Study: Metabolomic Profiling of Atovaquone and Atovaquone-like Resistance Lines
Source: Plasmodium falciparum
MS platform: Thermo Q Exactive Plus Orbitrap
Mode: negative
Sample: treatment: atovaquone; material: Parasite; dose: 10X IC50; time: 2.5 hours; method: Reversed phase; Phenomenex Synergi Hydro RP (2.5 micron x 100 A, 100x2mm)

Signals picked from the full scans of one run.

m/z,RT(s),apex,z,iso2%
260.150,931,1.5e5,-,-
231.124,931,1.4e5,-,-
210.150,931,1.4e5,-,-
212.129,931,1.4e5,-,-
270.171,931,1.2e5,-,-
115.040,931,1.1e5,-,-
255.172,931,1.1e5,-,-
197.082,931,1.0e5,-,-
296.223,931,1.0e5,-,-
210.114,931,9.8e4,-,-
265.127,931,9.8e4,-,-
577.771,933,2.7e5,2,-
603.262,934,6.8e5,1,8
457.245,934,4.2e5,1,5
385.187,934,3.1e5,1,-
360.130,934,2.7e5,1,-
584.381,934,1.6e5,1,9
443.229,934,1.4e5,1,-
540.281,934,1.2e5,1,-
512.323,934,1.1e5,1,-
401.182,935,1.9e5,1,-
602.266,935,1.8e5,-,-
439.159,935,1.6e5,1,-
595.276,935,9.6e4,1,-
371.060,936,4.1e5,1,5
397.168,936,2.9e5,1,11
359.161,936,1.9e5,1,-
411.145,936,1.3e5,1,-
410.149,936,1.0e5,-,-
272.151,937,1.5e5,1,-
474.673,938,2.0e5,2,-
329.172,938,9.3e4,1,-
509.747,938,1.7e5,2,-
484.256,938,1.1e5,1,-
455.229,939,9.3e4,1,-
272.187,940,1.2e5,1,-
443.349,943,9.7e4,1,-
270.208,943,3.7e5,1,-
339.302,943,1.4e5,1,-
385.308,944,3.0e5,1,-
375.279,944,1.5e5,1,33
469.278,944,1.4e5,1,-
300.218,944,1.2e5,1,-
761.359,945,1.3e5,1,-
254.213,947,9.9e4,1,-
499.412,948,6.0e5,1,5
374.255,948,2.1e5,1,-
515.407,948,1.5e5,1,-
321.228,948,9.1e4,1,-
415.282,948,2.1e5,1,-
766.109,948,1.1e5,1,-
514.229,948,1.0e5,2,-
259.136,950,3.2e5,1,-
327.198,950,4.5e5,1,-
317.092,950,1.6e5,1,-
326.202,950,1.1e5,-,-
532.187,951,6.0e5,2,-
323.109,952,1.1e5,1,-
404.266,952,1.2e5,1,-
420.297,953,1.2e5,1,-
301.213,953,1.0e5,-,-
299.234,954,1.7e5,-,-
389.303,954,1.5e5,1,-
265.127,954,3.0e5,-,-
264.131,954,1.4e5,-,-
390.287,954,1.1e5,-,-
402.286,954,9.6e4,-,-
256.228,955,2.6e5,-,-
445.365,955,1.4e5,1,-
455.350,956,1.3e5,1,-
517.422,958,6.4e5,1,5
355.261,958,5.8e5,1,2
339.145,959,2.8e5,1,-
446.349,960,1.6e5,1,-
417.334,961,1.0e5,-,-
392.264,963,1.3e5,1,-
406.281,963,3.1e5,1,-
808.120,964,1.5e5,1,-
258.171,965,1.4e5,1,-
531.402,965,1.3e5,1,-
274.203,966,1.5e5,1,21
359.125,967,3.6e5,1,-
393.289,967,3.1e5,1,31
486.691,967,9.0e4,2,-
268.228,969,4.3e5,1,-
287.198,969,3.0e5,1,-
387.287,969,1.6e5,-,-
345.276,970,3.6e5,1,-
285.255,970,3.4e5,1,-
355.140,970,1.6e5,1,-
270.244,970,1.5e5,1,-
656.303,970,1.3e5,1,-
259.166,973,2.9e5,1,-
570.449,974,3.2e5,1,6
427.282,974,1.0e5,1,-
294.133,975,5.8e5,1,-
372.240,975,2.7e5,1,-
339.145,975,2.4e5,1,-
441.298,975,1.9e5,1,-
472.303,975,1.8e5,1,-
658.118,975,1.2e5,1,-
290.197,975,1.0e5,1,-
447.248,975,1.0e5,1,-
425.266,976,4.6e5,1,3
440.313,976,1.3e5,1,-
317.158,976,3.6e5,1,26
429.297,976,1.4e5,1,-
763.364,978,2.0e5,1,9
254.140,980,1.7e5,1,-
326.198,982,4.4e5,1,-
302.197,982,2.2e5,1,-
914.389,988,9.0e4,1,14
417.156,989,1.7e5,1,-
355.140,990,1.8e5,1,-
260.187,990,1.3e5,-,-
324.254,991,2.4e5,1,-
392.264,992,1.4e5,1,-
278.176,992,1.3e5,1,-
310.239,994,5.8e5,1,2
401.339,994,2.9e5,1,-
339.145,994,2.0e5,1,-
460.365,994,1.3e5,-,-
368.242,994,1.1e5,1,-
542.417,994,1.0e5,1,-
364.268,994,9.3e4,-,-
405.283,995,6.7e5,1,37
382.258,995,3.3e5,1,-
445.365,995,1.8e5,1,-
373.307,995,1.4e5,-,-
268.192,995,1.3e5,1,-
503.387,996,2.1e5,-,-
314.270,996,9.1e4,1,-
601.516,996,4.1e5,1,8
544.433,997,2.1e5,1,6
284.187,999,4.0e5,1,-
303.192,999,1.8e5,1,-
515.406,1001,1.1e5,1,-
274.166,1002,6.1e5,1,-
388.271,1002,3.3e5,-,-
387.287,1002,1.9e5,1,-
342.229,1002,9.8e4,-,-
250.181,1002,1.1e5,-,-
316.213,1003,3.8e5,1,-
499.412,1004,4.9e5,1,5
258.135,1004,4.1e5,1,-
264.137,1004,3.0e5,1,31
252.197,1004,1.3e5,1,-
429.370,1004,5.0e5,1,3
443.349,1004,1.3e5,1,-
457.329,1005,1.6e5,1,-
513.391,1007,1.3e5,1,-
352.247,1007,2.3e5,1,-
299.006,1007,1.4e5,1,-
376.269,1008,1.8e5,1,-
397.307,1008,1.5e5,1,-
390.248,1008,1.4e5,1,-
332.262,1011,3.6e5,1,-
483.417,1012,1.1e5,1,-
258.171,1012,1.8e5,1,-
271.239,1015,9.8e4,1,-
264.197,1017,5.2e5,1,-
420.287,1017,1.1e5,1,-
425.302,1018,2.2e5,1,-
441.297,1019,6.0e5,1,4
372.239,1019,1.4e5,1,-
566.418,1019,1.1e5,1,-
429.278,1019,1.1e5,1,-
370.119,1019,9.4e4,1,-
371.255,1019,2.6e5,1,-
447.248,1020,2.2e5,1,-
376.136,1020,1.2e5,1,-
317.157,1020,4.2e5,1,26
588.167,1020,9.6e4,1,-
260.187,1021,1.4e5,1,-
767.396,1021,9.9e4,1,-
385.307,1022,3.0e5,1,-
402.297,1022,1.2e5,1,-
339.302,1023,4.8e5,1,-
375.278,1023,3.9e5,1,29
435.052,1023,1.3e5,1,-
439.282,1023,1.3e5,1,-
427.354,1023,1.2e5,1,-
375.031,1023,9.7e4,1,-
252.161,1023,2.0e5,1,-
260.150,1024,2.4e5,1,-
359.255,1025,4.8e5,1,-
299.270,1025,3.1e5,1,-
339.145,1025,1.8e5,1,-
301.213,1025,1.2e5,1,-
275.186,1025,1.0e5,1,-
422.303,1025,5.9e5,1,3
255.171,1025,1.6e5,1,-
296.187,1027,6.0e5,1,-
270.208,1027,2.4e5,1,-
369.276,1027,2.1e5,1,-
419.339,1027,2.1e5,1,-
355.260,1027,1.6e5,1,-
368.292,1027,1.4e5,1,-
563.454,1027,1.0e5,1,-
343.260,1030,2.1e5,1,-
